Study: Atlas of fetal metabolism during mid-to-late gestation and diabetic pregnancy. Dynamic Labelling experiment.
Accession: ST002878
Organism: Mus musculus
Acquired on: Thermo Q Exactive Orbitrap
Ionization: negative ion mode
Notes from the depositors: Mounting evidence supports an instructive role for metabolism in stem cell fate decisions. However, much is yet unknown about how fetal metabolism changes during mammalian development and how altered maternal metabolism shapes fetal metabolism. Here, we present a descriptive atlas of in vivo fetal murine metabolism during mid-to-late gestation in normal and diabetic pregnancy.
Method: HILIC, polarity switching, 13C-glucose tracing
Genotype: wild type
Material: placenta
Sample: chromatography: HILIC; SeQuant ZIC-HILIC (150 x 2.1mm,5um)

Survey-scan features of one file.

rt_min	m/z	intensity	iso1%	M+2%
14.82	290.8871	7.9e3	-	-
14.82	71.0123	7.8e3	-	-
14.88	523.9369	1.1e4	-	-
14.88	589.9089	9.5e3	-	-
14.88	448.8360	9.0e3	-	-
14.88	312.9023	7.3e3	-	-
14.88	469.9763	6.8e3	-	-
14.99	133.0585	7.8e3	-	-
14.99	259.9196	7.3e3	-	-
15.05	214.0719	9.0e3	-	-
15.05	215.0914	7.9e3	-	-
15.05	215.0550	7.2e3	-	-
15.05	248.0788	7.1e3	-	-
15.05	140.0337	6.9e3	-	-
15.05	194.9135	6.6e3	-	-
15.11	420.8527	1.4e4	-	-
15.11	380.8606	1.1e4	-	-
15.11	159.8922	8.6e3	-	-
15.16	134.8930	2.5e4	-	-
15.16	426.8571	1.1e4	-	-
15.16	246.8967	1.1e4	-	-
15.16	116.9326	7.9e3	-	-
15.22	482.8223	1.9e4	-	-
15.22	160.8910	1.1e4	-	-
15.22	582.7813	8.2e3	-	-
15.22	377.1405	7.5e3	-	-
15.22	203.0919	7.3e3	-	-
15.27	210.9302	9.4e3	-	-
15.27	226.1073	7.0e3	-	-
15.27	271.2267	6.6e3	-	-
15.33	274.8797	1.3e4	-	-
15.33	286.9107	1.0e4	-	-
15.33	242.8716	8.7e3	-	-
15.33	180.9246	8.3e3	-	-
15.38	208.9331	2.1e4	-	-
15.38	246.0560	1.2e4	-	-
15.38	286.8892	9.4e3	-	-
15.38	150.0003	9.3e3	-	-
15.38	488.8609	8.2e3	-	-
15.38	125.0592	6.8e3	-	-
